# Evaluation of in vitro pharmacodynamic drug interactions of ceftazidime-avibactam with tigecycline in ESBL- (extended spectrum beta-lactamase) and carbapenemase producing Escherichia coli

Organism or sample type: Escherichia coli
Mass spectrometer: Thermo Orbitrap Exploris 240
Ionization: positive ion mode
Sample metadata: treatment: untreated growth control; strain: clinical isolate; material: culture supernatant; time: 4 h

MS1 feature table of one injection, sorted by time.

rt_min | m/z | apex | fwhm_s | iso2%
6.36 | 472.2758 | 8.8e5 | 7 | -
6.36 | 191.1177 | 8.3e5 | 5 | -
6.36 | 215.1319 | 8.2e5 | 13 | -
6.36 | 225.1233 | 6.8e5 | 16 | -
6.36 | 361.2100 | 6.4e5 | 7 | -
6.36 | 757.3727 | 6.1e5 | 6 | -
6.36 | 554.3174 | 5.4e5 | 15 | -
6.36 | 238.1201 | 5.1e5 | 5 | -
6.38 | 382.1945 | 4.9e6 | 8 | -
6.38 | 719.4173 | 3.6e6 | 6 | 7
6.38 | 741.3991 | 1.4e6 | 6 | -
6.38 | 444.2448 | 1.2e6 | 7 | -
6.38 | 215.1334 | 9.0e5 | 9 | -
6.38 | 126.0771 | 7.8e5 | 4 | -
6.40 | 380.1925 | 2.3e6 | 9 | -
6.40 | 130.0497 | 1.9e6 | 10 | -
6.40 | 212.0374 | 8.3e5 | 8 | -
6.41 | 187.1439 | 4.5e6 | 21 | -
6.41 | 281.1492 | 3.5e6 | 7 | -
6.41 | 74.0599 | 2.1e6 | 6 | -
6.41 | 638.3387 | 8.8e5 | 8 | -
6.41 | 541.2971 | 6.6e5 | 10 | -
6.41 | 592.3545 | 6.0e5 | 6 | -
6.41 | 571.3438 | 5.5e5 | 10 | -
6.43 | 126.0772 | 1.4e6 | 6 | -
6.43 | 271.1052 | 1.2e6 | 8 | -
6.43 | 97.0759 | 6.5e5 | 14 | -
6.43 | 397.2553 | 6.2e5 | 13 | -
6.43 | 169.1334 | 6.1e5 | 12 | -
6.44 | 255.1312 | 3.9e6 | 8 | -
6.44 | 234.1464 | 1.5e6 | 11 | -
6.46 | 233.1416 | 1.4e6 | 13 | -
6.46 | 366.2020 | 9.4e5 | 6 | -
6.47 | 392.1846 | 6.0e6 | 6 | 3
6.47 | 346.1969 | 9.6e5 | 13 | -
6.47 | 235.1563 | 7.1e5 | 10 | -
6.47 | 414.1666 | 6.9e5 | 6 | -
6.49 | 530.3175 | 6.3e5 | 20 | -
6.50 | 195.0874 | 1.6e6 | 23 | -
6.50 | 556.3333 | 7.5e5 | 12 | -
6.50 | 488.2531 | 7.0e5 | 23 | -
6.52 | 456.2447 | 1.8e6 | 8 | -
6.52 | 317.1895 | 1.0e6 | 24 | -
6.52 | 387.2597 | 7.3e5 | 6 | -
6.52 | 415.2548 | 5.3e5 | 17 | -
6.53 | 130.0860 | 2.8e6 | 5 | -
6.53 | 521.2710 | 1.5e6 | 6 | -
6.53 | 76.0940 | 1.3e6 | 5 | -
6.53 | 462.2318 | 1.1e6 | 9 | -
6.53 | 313.1213 | 9.4e5 | 5 | -
6.55 | 376.1861 | 2.7e6 | 7 | -
6.55 | 148.0966 | 1.5e6 | 16 | -
6.55 | 432.1527 | 1.1e6 | 5 | -
6.55 | 419.2496 | 8.5e5 | 7 | -
6.55 | 214.1548 | 8.5e5 | 10 | -
6.56 | 331.1972 | 4.3e6 | 7 | -
6.56 | 416.1787 | 1.3e6 | 6 | -
6.56 | 369.1531 | 9.3e5 | 7 | -
6.56 | 241.1544 | 8.5e5 | 25 | -
6.56 | 598.3182 | 8.3e5 | 9 | -
6.56 | 478.2057 | 7.0e5 | 8 | -
6.56 | 118.1033 | 6.1e5 | 6 | -
6.56 | 545.3287 | 5.6e5 | 6 | -
6.56 | 301.1754 | 5.2e5 | 8 | -
6.56 | 289.1155 | 5.0e5 | 8 | -
6.58 | 73.0839 | 5.8e6 | 4 | -
6.58 | 412.1824 | 1.8e6 | 7 | -
6.58 | 455.2496 | 1.5e6 | 7 | -
6.58 | 353.1791 | 1.0e6 | 8 | -
6.58 | 199.1075 | 8.8e5 | 11 | -
6.58 | 118.0680 | 7.1e5 | 4 | -
6.58 | 175.1075 | 6.8e5 | 10 | -
6.58 | 72.0832 | 5.9e5 | 10 | -
6.59 | 448.2760 | 1.8e6 | 5 | -
6.59 | 245.1605 | 1.5e6 | 7 | -
6.59 | 529.2611 | 8.9e5 | 7 | -
6.61 | 529.2970 | 3.4e6 | 7 | -
6.61 | 118.0832 | 2.8e6 | 11 | -
6.61 | 288.1914 | 8.6e5 | 32 | -
6.61 | 82.0650 | 7.3e5 | 6 | -
6.63 | 102.0629 | 2.7e6 | 6 | -
6.63 | 421.2651 | 2.4e6 | 5 | -
6.63 | 119.0830 | 1.3e6 | 11 | -
6.63 | 518.3177 | 1.2e6 | 10 | -
6.63 | 119.0920 | 9.5e5 | 6 | -
6.63 | 324.1315 | 8.1e5 | 7 | -
6.63 | 405.1553 | 7.9e5 | 7 | -
6.63 | 607.3652 | 7.0e5 | 5 | -
6.63 | 646.3760 | 5.9e5 | 7 | -
6.63 | 589.3544 | 5.1e5 | 5 | -
6.64 | 326.1681 | 3.7e6 | 6 | -
6.64 | 342.1421 | 2.5e6 | 6 | -
6.64 | 83.0490 | 1.6e6 | 6 | -
6.64 | 308.1576 | 1.1e6 | 7 | -
6.64 | 516.3022 | 8.7e5 | 6 | -
6.64 | 403.2548 | 6.3e5 | 7 | -
6.64 | 435.2806 | 6.2e5 | 6 | -
6.64 | 629.3470 | 5.8e5 | 7 | -
6.64 | 542.3176 | 5.5e5 | 6 | -
6.64 | 101.0616 | 5.4e5 | 6 | -
